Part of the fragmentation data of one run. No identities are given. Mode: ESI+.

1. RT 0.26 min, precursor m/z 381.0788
strong (>30%): 381.0799
weak (<5%): 156.0335 156.8877 202.0330 203.0511 212.8508 223.0180 248.9361 291.0136 294.0537 296.9890 298.0271 300.2375 311.9529

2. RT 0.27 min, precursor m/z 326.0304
strong (>30%): 290.0085 326.0306
medium (5-30%): 165.9648 241.9860 272.0060 290.1182 308.0247 308.1328 309.0239
weak (<5%): 148.0107 163.9765 175.9788 292.0094 307.8994

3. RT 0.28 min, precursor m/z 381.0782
strong (>30%): 381.0778
medium (5-30%): 203.0546 379.1207 379.1800
weak (<5%): 118.0851 137.0428 156.1671 171.0931 215.0471 255.1152 265.1231 296.1747 363.1459 379.1526

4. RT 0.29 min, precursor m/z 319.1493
strong (>30%): 319.1493
medium (5-30%): 137.0704 211.1058 229.1172 317.1673
weak (<5%): 135.0537 149.0666 156.0772 194.1052 200.1150 213.0872 228.1068 238.1187 317.1372

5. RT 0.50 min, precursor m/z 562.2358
strong (>30%): 276.1451 294.1563
medium (5-30%): 132.1026 137.0454 230.1397 231.1424 248.1489 258.1345 277.1476 295.1597
weak (<5%): 144.1043 161.0688 269.0865 278.1451

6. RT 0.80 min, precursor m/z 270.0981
strong (>30%): 127.0383 137.0451 204.0666 252.0917 270.0956
medium (5-30%): 128.0347 136.0770 160.0708 165.0533 188.0617 216.0635 221.0922 251.1105 253.0741

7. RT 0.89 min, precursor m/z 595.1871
strong (>30%): 127.0386 137.0462 271.0834 272.0842 310.1273 328.1422
medium (5-30%): 166.0872 212.2103 225.0770 235.0652 253.0736 270.0984 289.0868 292.1175

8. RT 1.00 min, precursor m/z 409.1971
strong (>30%): 409.1975
medium (5-30%): 105.0687 214.0976 319.1659 390.1441
weak (<5%): 127.0394 136.0611 216.1253 227.0989 246.1002 320.1638 326.1508 362.1403 391.1503

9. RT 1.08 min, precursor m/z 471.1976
strong (>30%): 471.2006
medium (5-30%): 81.0348 85.0273 201.0131 248.0807 273.0737 308.0996 310.1319 311.1327 345.0374 375.1589 435.1790 453.1909 469.1746

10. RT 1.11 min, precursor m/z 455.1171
strong (>30%): 293.0677 455.1184
medium (5-30%): 120.0792 138.0438 149.0261 294.0746 436.1349 438.1958
weak (<5%): 85.0268 164.9852 258.1323 276.0547 310.0947 436.4947

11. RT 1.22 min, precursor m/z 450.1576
strong (>30%): 127.0383 271.0820
medium (5-30%): 126.0530 183.0667 193.0498 201.0052 225.0567 235.0639 243.0757 253.0727 289.0933 439.1310 448.1527 448.2187

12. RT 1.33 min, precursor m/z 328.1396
strong (>30%): 132.0815 178.0871 292.1193 310.1279 328.1371
medium (5-30%): 120.0815 136.0612 137.0454 144.0826 161.0680 237.0413 246.1124 264.1263 326.1283

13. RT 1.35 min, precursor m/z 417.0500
strong (>30%): 164.9871 182.9986 201.0070 309.0266 327.0378 399.1742
medium (5-30%): 148.1111 175.1219 176.1041 219.0236 315.1310 345.1456 363.1577 381.1609

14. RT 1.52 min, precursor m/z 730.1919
strong (>30%): 238.0700 243.0432 658.1467 712.1738 730.1920
medium (5-30%): 208.0630 245.0634 274.0956 288.0661 421.0852 628.1418 694.1620 695.1782 714.1812

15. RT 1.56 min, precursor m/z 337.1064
strong (>30%): 335.0959 337.1081
medium (5-30%): 81.0364 123.0562 131.0745 164.9730 174.0711 245.0567 288.9957 290.1779 299.0659 318.1174 320.1336 322.1909

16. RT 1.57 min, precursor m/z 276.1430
strong (>30%): 230.1356 248.1503 254.0674 276.1457
medium (5-30%): 85.0301 97.0542 107.0879 109.0606 144.0568 146.9702 161.1300 162.0648 200.7606 245.2788

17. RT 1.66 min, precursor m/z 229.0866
strong (>30%): 229.0890
medium (5-30%): 86.0937 115.0365 137.0612 163.0159 168.9792 175.0407 176.0436 186.0795 187.0444 187.0989 201.9947 210.0777 219.0186

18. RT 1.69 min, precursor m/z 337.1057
strong (>30%): 335.1240 337.1066
medium (5-30%): 119.0076 120.0765 166.0659 209.1250 223.0096 240.0872 262.1265 265.0204 317.0169 317.1080 318.1118 319.2780

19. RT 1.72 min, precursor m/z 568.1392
strong (>30%): 177.0340 550.1320 551.1235
medium (5-30%): 131.0461 140.0213 167.0281 185.0422 231.0449 245.0598 306.0773 440.0417 475.0962 552.1276 565.2221

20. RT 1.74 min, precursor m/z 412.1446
strong (>30%): 136.0612 412.1497
medium (5-30%): 140.0549 158.1120 184.0486 193.1400 205.0968 237.0988 247.0136 254.0424 267.1206 372.1657 374.1513 394.1904

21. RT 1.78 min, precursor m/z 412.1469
strong (>30%): 136.0608 412.1482
medium (5-30%): 127.0414 135.1357 137.0655 166.9976 234.1394 239.0250 254.9556 310.0211 317.1749 360.1140 364.0805 396.1602

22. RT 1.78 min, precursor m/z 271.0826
strong (>30%): 127.0384 183.0690 253.0674 271.0835
medium (5-30%): 163.0325 166.0974 179.0727 182.0638 196.0212 219.0154 233.1228 243.0901 244.0883 261.0415

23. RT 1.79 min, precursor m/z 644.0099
strong (>30%): 644.0123
medium (5-30%): 168.0210 205.0919 247.0650 251.9087 264.0651 271.0801 297.0758 311.9894 417.1867 427.0508 455.1253 479.1792 596.6528

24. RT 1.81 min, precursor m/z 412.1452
strong (>30%): 136.0627 412.1498
medium (5-30%): 127.9523 152.0240 186.9951 198.0824 204.0423 207.0644 232.0717 248.1499 291.0690 326.0894 338.9564 396.1524

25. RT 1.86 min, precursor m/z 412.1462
strong (>30%): 136.0615 412.1453
medium (5-30%): 81.0676 113.1306 132.0535 188.0740 194.1251 246.0608 268.0988 296.0629 322.6606 349.0889 364.0244 396.1298

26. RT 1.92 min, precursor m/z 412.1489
strong (>30%): 136.0623 412.1508
medium (5-30%): 99.0456 140.0634 155.0387 184.0743 189.0050 250.0914 252.0900 284.0865 318.1161 371.1906 384.1067 410.1607

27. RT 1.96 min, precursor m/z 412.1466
strong (>30%): 136.0609 412.1479
medium (5-30%): 115.0536 134.1057 140.0685 176.9781 188.0683 192.0326 205.1025 244.8832 251.1030 263.0629 266.0549 382.1288

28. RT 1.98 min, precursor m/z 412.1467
strong (>30%): 136.0631 412.1442
medium (5-30%): 130.0670 137.0423 137.0688 202.0088 206.1022 276.1148 322.0639 339.0312 366.7976 379.1121 392.1295 410.1537

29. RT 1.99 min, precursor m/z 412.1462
strong (>30%): 136.0628 412.1454
medium (5-30%): 127.0435 138.1682 141.0459 205.0052 232.0814 239.0484 290.0771 290.1106 304.1573 369.0399 405.9723 410.1469

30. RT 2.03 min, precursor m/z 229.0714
strong (>30%): 127.0310 131.9768 162.9702 169.0833 172.0524 172.9559 175.0409 184.1278 189.9747 192.0623 198.0481 201.0052 217.0456 219.0217

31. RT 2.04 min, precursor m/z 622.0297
strong (>30%): 622.0286
medium (5-30%): 540.0015
weak (<5%): 245.9331 246.9198 289.9424 290.9304 393.9714 411.9904 413.9816 455.9871 475.9926 477.9969 526.5101 526.9968

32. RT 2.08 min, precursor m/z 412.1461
strong (>30%): 136.0618
medium (5-30%): 127.0391 130.9879 137.0653 188.0713 205.0979 215.0309 229.0692 230.0782 230.9854 278.0999 283.0327 348.0309 392.1502

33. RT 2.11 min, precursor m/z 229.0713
strong (>30%): 100.0752 123.0089 131.0039 135.9403 153.0524 163.9314 165.0099 175.0344 178.0526 184.0361 187.0112 201.0051 209.0598 219.0184

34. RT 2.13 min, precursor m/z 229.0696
strong (>30%): 229.0718
medium (5-30%): 115.0407 139.0072 142.9799 149.0265 151.0596 163.0163 181.9545 185.0018 186.0746 201.0098 207.0268 215.0727 219.0177

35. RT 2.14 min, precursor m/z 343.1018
strong (>30%): 343.0975
medium (5-30%): 123.0595 130.0872 136.0641 140.0681 150.0549 153.1346 154.0807 163.0756 279.1927 311.0999 317.0860 341.2060 341.2635

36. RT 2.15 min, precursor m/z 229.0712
strong (>30%): 114.0569 121.0385 135.0243 154.0694 171.9952 187.0548 196.0600 198.0514 200.0379 219.0217
medium (5-30%): 142.0578 170.0444 177.9795 187.0773

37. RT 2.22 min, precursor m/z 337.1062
strong (>30%): 337.1036
medium (5-30%): 114.0564 170.9685 189.0946 190.0471 197.0301 198.1150 217.0939 228.0896 269.0088 299.0390 318.1204 321.0682 330.0455

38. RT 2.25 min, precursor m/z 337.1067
strong (>30%): 337.1070
medium (5-30%): 83.9728 127.0365 130.9971 173.9978 176.0785 193.0972 216.1255 216.9829 217.9905 236.0402 258.0519 320.2908 335.1762

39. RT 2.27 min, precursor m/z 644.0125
strong (>30%): 644.0154
medium (5-30%): 127.0432 136.0630 202.0684 245.1226 246.0800 321.1429 326.9594 366.4147 389.1285 419.1485 457.1526 571.6533 608.2183

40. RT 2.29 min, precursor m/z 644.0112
strong (>30%): 644.0100
medium (5-30%): 159.0671 170.9953 211.0703 321.1163 327.9984 358.0529 433.0412 449.2594 463.1534 479.4999 513.6840 543.1013 545.9587

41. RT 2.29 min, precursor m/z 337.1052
strong (>30%): 337.1050
medium (5-30%): 132.0793 136.0617 148.0720 165.9855 170.0813 182.0426 222.0692 246.0632 290.0089 290.1194 320.1542 330.3734 335.0110

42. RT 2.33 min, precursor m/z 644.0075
strong (>30%): 644.0118
medium (5-30%): 132.0816 159.0676 199.0738 214.0491 248.1164 264.0925 291.0652 322.1314 334.9870 455.1257 471.0757 496.7872 533.1146

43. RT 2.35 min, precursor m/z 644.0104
strong (>30%): 644.0120
medium (5-30%): 177.0337 235.1166 273.1585 303.2506 309.0270 348.0895 367.0274 371.1196 399.0517 420.4858 438.1402 455.1024 466.4811

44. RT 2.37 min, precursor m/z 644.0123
strong (>30%): 644.0149
medium (5-30%): 140.0432 170.0461 255.1390 289.0545 329.0894 404.8616 419.0301 488.1065 547.7790 550.0999 582.0720 589.7815 641.1471

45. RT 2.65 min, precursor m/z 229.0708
strong (>30%): 229.0722
medium (5-30%): 83.0486 95.0799 121.0352 133.0681 145.0146 173.0129 175.0455 181.9492 188.0401 189.0469 209.0660 211.0752 223.0329

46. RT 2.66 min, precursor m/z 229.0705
strong (>30%): 229.0727
medium (5-30%): 97.9968 116.0723 143.0741 147.0381 149.0583 159.0435 175.0372 180.9978 186.0688 187.0379 187.0748 209.0594 213.0647

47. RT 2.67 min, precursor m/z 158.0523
strong (>30%): 112.0278 121.0355
medium (5-30%): 75.0413 76.0357 85.0642 98.0514 120.9542 124.9648 125.0055 127.0399 131.0013 141.9587 147.0300 155.0321

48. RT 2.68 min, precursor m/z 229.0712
strong (>30%): 229.0673
medium (5-30%): 99.0056 111.1154 132.0251 142.9844 159.0704 164.9838 168.0650 184.0434 187.0427 189.0383 204.9597 205.9613 219.0142

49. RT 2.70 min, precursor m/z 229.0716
strong (>30%): 229.0728
medium (5-30%): 86.0982 112.0273 121.0324 131.0513 135.0252 141.9606 155.0346 157.0766 161.9557 200.9453 201.0093 207.0020 220.9720

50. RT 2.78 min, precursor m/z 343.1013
strong (>30%): 343.1010
medium (5-30%): 99.0446 137.0500 164.0688 164.9859 179.0199 181.0486 200.9928 210.7621 215.9720 223.0473 306.1215 317.0858 341.1600

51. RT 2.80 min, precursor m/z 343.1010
strong (>30%): 343.0970
medium (5-30%): 105.8713 131.0349 136.0677 137.0470 181.0455 185.0490 199.0571 201.0126 259.1295 307.9839 308.0601 341.1164 341.2682

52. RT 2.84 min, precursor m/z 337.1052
strong (>30%): 337.1092
medium (5-30%): 121.0330 143.0334 149.0248 168.0702 176.0989 194.0873 236.0428 244.9526 258.0427 318.1277 326.0872 335.1141 335.1513

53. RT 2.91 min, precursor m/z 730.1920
strong (>30%): 208.0576 238.0717 628.1412 694.1699 712.1730 730.1927
medium (5-30%): 162.0528 177.0327 226.0742 274.0906 421.0868 629.1364 658.1569 713.1769

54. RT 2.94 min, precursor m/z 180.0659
strong (>30%): 108.0432 152.0695 180.0676
medium (5-30%): 79.0547 80.0484 106.0629 108.0183 126.0403 134.0586 135.0601 138.9565 151.0064 153.0811 162.0817

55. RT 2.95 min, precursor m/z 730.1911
strong (>30%): 176.0731 238.0736 243.0426 274.0921 421.0875 712.1813 713.1921 730.1887
medium (5-30%): 177.0337 194.0859 208.0623 450.1165 713.1613 714.1868

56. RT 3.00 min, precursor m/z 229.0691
strong (>30%): 229.0675
medium (5-30%): 98.0581 115.0445 127.0318 144.9587 163.9415 175.1216 178.9851 183.0569 187.0447 201.0488 210.1100 219.0072
weak (<5%): 107.0131

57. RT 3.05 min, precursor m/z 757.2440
strong (>30%): 127.0385 253.0715 271.0817
medium (5-30%): 85.0289 163.0611 193.0504 204.0690 225.0733 235.0608 270.0996 272.0858 325.1130 433.1308 434.1482

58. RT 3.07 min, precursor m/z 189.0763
strong (>30%): 85.0275 113.0593 189.0745
medium (5-30%): 83.0484 110.0484 142.1193 142.1564 144.0701 147.0669 173.0705
weak (<5%): 163.0744

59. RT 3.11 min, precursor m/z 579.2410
strong (>30%): 148.1129 345.1433 363.1562 543.2221 561.2301 579.2369
medium (5-30%): 127.0401 136.0619 176.1086 255.1431 315.1351 333.1467 381.1744 562.2240

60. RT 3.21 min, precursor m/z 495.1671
strong (>30%): 136.0624 298.0975
medium (5-30%): 137.0636 299.1013 300.1003 492.2531
weak (<5%): 97.0291 230.1382 298.0450 483.6902 492.1604 493.1962 493.2327 495.1661

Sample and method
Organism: Mus musculus
MS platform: maXis
Study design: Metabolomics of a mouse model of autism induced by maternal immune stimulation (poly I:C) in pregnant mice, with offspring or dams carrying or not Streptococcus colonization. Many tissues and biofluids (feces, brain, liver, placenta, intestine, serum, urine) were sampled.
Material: liver
Treatment: poly I:C, no Streptococcus
Project: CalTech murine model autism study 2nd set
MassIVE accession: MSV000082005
